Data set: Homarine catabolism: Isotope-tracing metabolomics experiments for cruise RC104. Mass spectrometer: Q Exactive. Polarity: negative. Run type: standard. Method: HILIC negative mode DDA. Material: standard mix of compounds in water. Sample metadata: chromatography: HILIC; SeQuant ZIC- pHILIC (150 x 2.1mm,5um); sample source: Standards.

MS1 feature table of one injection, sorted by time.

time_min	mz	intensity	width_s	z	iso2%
20.36	107.0367	1.4e4	7	-	-
20.36	200.0936	1.4e4	31	-	-
20.36	243.0997	1.3e4	9	-	-
20.36	149.0347	1.2e4	8	-	-
20.36	322.9182	1.2e4	30	-	-
20.36	136.0147	1.2e4	6	-	-
20.36	135.0346	1.1e4	17	-	-
20.40	212.1324	3.2e4	37	-	-
20.42	198.9556	3.7e4	91	-	-
20.42	257.9473	2.0e4	114	-	-
20.42	347.8816	1.5e4	30	-	-
20.42	204.0884	1.2e4	36	-	-
20.42	135.0383	1.1e4	32	-	-
20.44	211.2799	3.9e4	18	-	-
20.44	261.9131	2.0e4	63	-	-
20.44	74.9967	1.9e4	32	-	-
20.44	254.9128	1.3e4	11	-	-
20.44	356.8941	1.2e4	26	-	-
20.44	92.9586	1.1e4	11	-	-
20.44	232.0834	9.9e3	10	-	-
20.46	221.9434	1.1e4	5	-	-
20.48	166.9515	1.9e4	43	-	-
20.48	157.0109	1.9e4	12	-	-
20.48	348.8811	1.2e4	16	-	-
20.50	61.0032	2.0e4	117	-	-
20.50	288.9579	1.9e4	35	-	-
20.50	74.9884	1.5e4	31	-	-
20.50	96.9836	1.5e4	7	-	-
20.50	94.0398	1.3e4	43	-	-
20.50	284.2676	9.9e3	10	-	-
20.52	90.0085	6.2e4	14	-	-
20.52	108.0555	4.5e4	20	-	-
20.52	94.0034	4.0e4	5	-	-
20.52	146.0543	2.1e4	32	-	-
20.52	85.0394	2.0e4	23	-	-
20.52	176.0570	1.8e4	17	-	-
20.52	118.0035	1.7e4	14	-	-
20.52	215.9932	1.7e4	65	-	-
20.52	183.0669	1.5e4	28	-	-
20.52	159.0304	1.5e4	21	-	-
20.52	90.9756	1.4e4	30	-	-
20.52	253.9242	1.3e4	10	-	-
20.52	97.0031	1.3e4	13	-	-
20.52	158.0715	1.3e4	26	-	-
20.52	251.4226	1.2e4	23	-	-
20.52	199.0622	1.2e4	9	-	-
20.54	107.0368	1.8e4	12	-	-
20.54	125.0709	1.7e4	33	-	-
20.54	249.9659	1.7e4	26	-	-
20.54	141.0295	1.3e4	35	-	-
20.54	290.9224	1.3e4	13	-	-
20.56	121.0283	5.2e4	14	-	-
20.56	237.1240	1.1e4	9	-	-
20.58	72.9918	1.9e4	19	-	-
20.58	168.9602	1.3e4	8	-	-
20.58	272.8996	1.2e4	10	-	-
20.60	120.0192	3.7e4	7	-	-
20.60	76.0027	2.8e4	9	-	-
20.60	96.9105	2.2e4	10	-	-
20.60	274.9092	1.6e4	11	-	-
20.60	203.0932	1.6e4	10	-	-
20.60	217.0726	1.3e4	26	-	-
20.60	256.4234	1.3e4	8	-	-
20.60	102.0184	1.2e4	16	-	-
20.60	123.9010	1.2e4	13	-	-
20.60	85.0031	1.1e4	11	-	-
20.60	306.8999	1.0e4	18	-	-
20.63	61.0168	5.7e4	4	-	-
20.63	61.0255	2.1e4	41	-	-
20.63	177.0410	1.3e4	23	-	-
20.63	242.9219	1.3e4	29	-	-
20.63	319.3870	1.2e4	19	-	-
20.63	136.9390	1.1e4	16	-	-
20.65	148.0618	1.7e4	12	-	-
20.65	61.0019	1.5e4	17	-	-
20.65	62.9929	1.3e4	35	-	-
20.65	318.8864	1.3e4	9	-	-
20.65	134.9875	1.2e4	33	-	-
20.67	255.9225	2.4e4	23	-	-
20.67	228.0885	1.8e4	35	-	-
20.67	92.9743	1.4e4	36	-	-
20.69	84.0272	2.1e4	38	-	-
20.69	129.0294	1.3e4	20	-	-
20.69	126.0186	1.1e4	15	-	-
20.69	262.4137	1.1e4	12	-	-
20.69	160.9485	1.1e4	16	-	-
20.71	121.0508	6.4e4	15	-	-
20.71	208.9493	4.2e4	21	-	-
20.71	79.0289	1.2e4	19	-	-
20.73	274.9447	1.8e4	102	-	-
20.73	348.8812	1.7e4	19	-	-
20.73	276.9421	1.0e4	10	-	-
20.75	355.8704	1.3e4	8	-	-
20.75	319.8854	1.3e4	14	-	-
20.77	212.0173	2.9e4	74	-	-
20.77	256.4234	1.1e4	16	-	-
20.80	238.9484	1.7e4	98	-	-
20.80	293.1761	1.3e4	41	-	-
20.80	108.0442	1.1e4	8	-	-
20.82	141.0003	6.5e4	14	-	-
20.82	211.2802	4.0e4	13	-	-
20.82	102.9875	2.4e4	29	-	-
20.82	228.9267	1.2e4	15	-	-
20.82	61.9921	1.2e4	14	-	-
20.84	90.9323	1.0e4	16	-	-
20.87	254.9129	1.3e4	11	-	-
20.87	143.0703	1.3e4	47	-	-
20.88	157.1225	4.5e4	47	-	-
20.90	211.9115	5.1e4	11	-	-
20.90	74.9884	1.8e4	37	-	-
20.90	215.9932	1.5e4	23	-	-
20.92	61.0358	2.7e4	16	-	-
20.92	157.0108	2.2e4	11	-	-
20.92	194.9694	2.0e4	26	-	-
20.92	271.9006	2.0e4	14	-	-
20.92	290.9223	1.7e4	5	-	-
20.92	340.9163	1.3e4	24	-	-
20.94	212.2365	4.4e4	15	-	-
20.94	121.0283	3.4e4	10	-	-
20.94	90.9646	1.3e4	44	-	-
20.94	242.9218	1.2e4	20	-	-
20.96	183.0670	1.5e4	19	-	-
20.96	172.9696	1.4e4	9	-	-
20.96	227.0575	1.1e4	29	-	-
20.99	61.0360	3.5e4	26	-	-
20.99	212.0187	2.6e4	14	-	-
20.99	158.0715	1.9e4	23	-	-
20.99	288.9580	1.6e4	14	-	-
20.99	146.0543	1.5e4	19	-	-
20.99	155.0452	1.4e4	14	-	-
20.99	118.0035	1.3e4	18	-	-
21.01	107.0367	1.8e4	10	-	-
21.01	200.0935	1.7e4	21	-	-
21.01	199.1697	1.5e4	76	-	-
21.01	123.0382	1.4e4	20	-	-
21.01	93.0445	1.4e4	18	-	-
21.01	98.9600	9.9e3	16	-	-
21.03	157.0861	9.9e3	16	-	-
21.03	203.9359	9.7e3	13	-	-
21.05	150.9585	5.3e4	35	-	-
21.05	131.9968	1.7e4	68	-	-
21.05	158.0464	1.6e4	17	-	-
21.05	204.0885	1.6e4	9	-	-
21.05	119.0351	1.4e4	29	-	-
21.05	152.9538	1.3e4	30	-	-
21.05	108.0443	1.3e4	25	-	-
21.05	164.0650	1.3e4	13	-	-
21.05	192.9759	1.3e4	21	-	-
21.07	90.9757	1.3e4	33	-	-
21.09	242.9331	1.7e4	31	-	-
21.09	254.9231	1.2e4	7	-	-
21.11	203.0932	1.7e4	23	-	-
21.11	72.0078	1.7e4	66	-	-
21.11	311.3979	1.4e4	20	-	-
21.11	235.1211	1.4e4	27	-	-
21.11	242.4234	1.2e4	10	-	-
21.11	192.0773	1.0e4	8	-	-
21.13	157.0107	1.8e4	15	-	-
21.15	76.0027	4.1e4	7	-	-
21.15	61.0040	2.1e4	11	-	-
21.15	176.0822	2.0e4	17	-	-
21.15	133.9436	1.4e4	38	-	-
21.15	159.0304	1.3e4	13	-	-
21.15	112.0505	1.1e4	20	-	-
21.15	136.0142	1.0e4	14	-	-
21.15	302.9213	1.0e4	11	-	-
21.15	112.0028	9.8e3	9	-	-
21.18	211.2802	4.0e4	17	-	-
21.18	220.9443	1.7e4	13	-	-
21.18	274.9219	1.5e4	11	-	-
21.18	99.0439	1.4e4	10	-	-
21.18	61.0065	1.3e4	20	-	-
21.18	262.9014	1.3e4	24	-	-
21.20	61.9921	1.4e4	31	-	-
21.20	177.0410	1.2e4	16	-	-
21.22	219.0885	1.3e4	15	-	-
21.22	232.9521	1.2e4	14	-	-
21.22	135.0382	1.0e4	15	-	-
21.26	316.9015	1.7e4	14	-	-
21.26	187.9300	1.2e4	17	-	-
21.26	151.0697	1.1e4	25	-	-
21.26	90.9323	1.0e4	7	-	-
21.28	212.1312	3.0e4	60	-	-
21.28	154.0865	1.2e4	9	-	-
21.30	208.9493	4.0e4	13	-	-
21.30	156.9075	2.9e4	33	-	-
21.30	241.9230	2.7e4	36	-	-
21.32	61.1153	2.5e4	13	-	-
21.32	74.9968	1.8e4	34	-	-
21.32	103.0137	1.7e4	28	-	-
21.32	158.9079	1.1e4	10	-	-
21.34	107.0367	2.1e4	13	-	-
21.34	72.9918	1.7e4	48	-	-
21.34	112.0504	1.6e4	25	-	-
21.34	117.0909	1.2e4	15	-	-
21.34	136.0142	1.1e4	12	-	-
21.34	200.9532	1.0e4	8	-	-
21.36	288.9580	1.6e4	66	-	-
21.39	61.9981	3.1e4	12	-	-
21.39	107.0490	1.5e4	53	-	-
